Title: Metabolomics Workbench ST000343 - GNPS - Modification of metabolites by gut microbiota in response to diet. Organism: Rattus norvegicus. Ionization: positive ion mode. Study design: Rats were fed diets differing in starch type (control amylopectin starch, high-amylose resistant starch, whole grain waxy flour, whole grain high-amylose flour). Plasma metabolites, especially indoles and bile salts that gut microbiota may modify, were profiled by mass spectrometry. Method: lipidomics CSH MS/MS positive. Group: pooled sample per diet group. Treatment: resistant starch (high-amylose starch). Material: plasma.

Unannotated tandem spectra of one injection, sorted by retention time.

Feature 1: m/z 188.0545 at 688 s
| m/z | rel. int. |
|---|---|
| 93.0561 | 999 |
| 108.0692 | 645 |
| 66.0470 | 184 |
| 150.0209 | 159 |
| 116.9427 | 87 |
| 44.9343 | 86 |
| 77.9490 | 78 |

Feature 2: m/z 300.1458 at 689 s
| m/z | rel. int. |
|---|---|
| 106.0658 | 999 |
| 93.0627 | 273 |
| 282.1296 | 105 |
| 150.0344 | 89 |
| 78.0361 | 75 |
| 62.0607 | 70 |
| 142.0775 | 57 |
| 151.9870 | 46 |
| 137.0107 | 42 |
| 106.1299 | 39 |
| 83.0876 | 39 |
| 121.0606 | 38 |
| 121.0807 | 36 |
| 152.1394 | 32 |

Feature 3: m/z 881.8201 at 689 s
| m/z | rel. int. |
|---|---|
| 580.5337 | 999 |
| 579.5375 | 975 |
| 607.5600 | 757 |
| 599.4825 | 345 |
| 608.5575 | 270 |
| 239.2269 | 195 |
| 608.6468 | 185 |
| 172.1556 | 172 |
| 240.2258 | 138 |
| 552.4633 | 125 |
| 57.0699 | 121 |
| 57.0888 | 106 |
| 580.6680 | 94 |
| 579.6546 | 89 |

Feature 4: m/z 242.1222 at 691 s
| m/z | rel. int. |
|---|---|
| 106.0666 | 999 |
| 93.0570 | 763 |
| 132.0616 | 515 |
| 132.0209 | 220 |
| 210.8827 | 175 |
| 84.9562 | 105 |
| 133.9937 | 93 |
| 44.9612 | 91 |
| 76.0889 | 90 |
| 226.8301 | 90 |
| 197.0213 | 85 |
| 123.0265 | 84 |
| 98.9703 | 78 |

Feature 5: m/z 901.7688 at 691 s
| m/z | rel. int. |
|---|---|
| 599.5004 | 999 |
| 622.4764 | 695 |
| 601.5292 | 628 |
| 144.8600 | 510 |
| 219.8849 | 413 |
| 281.2085 | 408 |
| 362.3532 | 390 |
| 82.9096 | 364 |
| 498.4081 | 363 |
| 349.7980 | 342 |
| 264.7856 | 325 |
| 602.5237 | 325 |
| 603.4967 | 310 |
| 384.7381 | 295 |

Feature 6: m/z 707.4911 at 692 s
| m/z | rel. int. |
|---|---|
| 45.0466 | 999 |
| 607.3979 | 124 |
| 339.7091 | 92 |
| 605.6063 | 91 |
| 55.0544 | 76 |
| 689.6769 | 74 |
| 552.3174 | 59 |
| 607.4827 | 59 |
| 443.7344 | 53 |
| 551.3185 | 53 |
| 237.1267 | 51 |
| 560.7731 | 51 |
| 431.8408 | 49 |
| 619.9861 | 47 |

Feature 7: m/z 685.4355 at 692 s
| m/z | rel. int. |
|---|---|
| 685.4402 | 999 |
| 415.3275 | 60 |
| 310.1265 | 41 |
| 356.3053 | 40 |
| 163.0545 | 36 |
| 312.7660 | 36 |
| 71.0784 | 36 |
| 606.3478 | 35 |
| 575.5735 | 34 |
| 325.2355 | 33 |
| 336.6617 | 33 |
| 470.3722 | 32 |
| 565.7595 | 32 |
| 329.3923 | 31 |

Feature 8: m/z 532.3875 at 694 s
| m/z | rel. int. |
|---|---|
| 118.0782 | 999 |
| 143.0125 | 463 |
| 41.0401 | 275 |
| 89.0604 | 272 |
| 45.0367 | 190 |
| 55.0152 | 189 |
| 147.0875 | 171 |
| 115.0178 | 163 |
| 440.1407 | 162 |
| 189.1044 | 151 |
| 143.0978 | 143 |
| 199.1082 | 137 |
| 139.8233 | 136 |
| 121.0586 | 135 |

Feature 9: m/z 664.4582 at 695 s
| m/z | rel. int. |
|---|---|
| 496.2704 | 999 |
| 608.3992 | 855 |
| 552.3289 | 707 |
| 495.2587 | 508 |
| 439.2029 | 375 |
| 664.4567 | 326 |
| 551.3181 | 302 |
| 551.3680 | 151 |
| 175.1101 | 129 |
| 552.4802 | 126 |
| 321.2408 | 105 |
| 291.1538 | 100 |
| 607.3649 | 94 |
| 384.1504 | 82 |

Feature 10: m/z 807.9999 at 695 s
| m/z | rel. int. |
|---|---|
| 808.0079 | 999 |
| 614.1047 | 179 |
| 566.5841 | 87 |
| 499.1271 | 82 |
| 675.9729 | 77 |
| 277.2628 | 60 |
| 676.0183 | 50 |
| 61.9445 | 43 |
| 698.6507 | 40 |
| 769.4227 | 39 |
| 83.8901 | 38 |
| 148.8209 | 38 |
| 279.6946 | 38 |
| 295.2907 | 38 |

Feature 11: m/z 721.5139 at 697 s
| m/z | rel. int. |
|---|---|
| 59.0611 | 999 |
| 397.2774 | 129 |
| 147.0828 | 91 |
| 313.0557 | 33 |
| 607.3782 | 32 |
| 663.4857 | 32 |
| 567.8246 | 31 |

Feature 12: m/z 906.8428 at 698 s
| m/z | rel. int. |
|---|---|
| 605.5521 | 999 |
| 607.5869 | 624 |
| 577.5237 | 605 |
| 888.8499 | 426 |
| 604.5074 | 351 |
| 123.1182 | 309 |
| 596.4913 | 270 |
| 636.0920 | 240 |
| 452.3338 | 227 |
| 579.5500 | 223 |
| 239.2688 | 222 |
| 605.6521 | 203 |
| 579.5964 | 200 |
| 491.0486 | 189 |
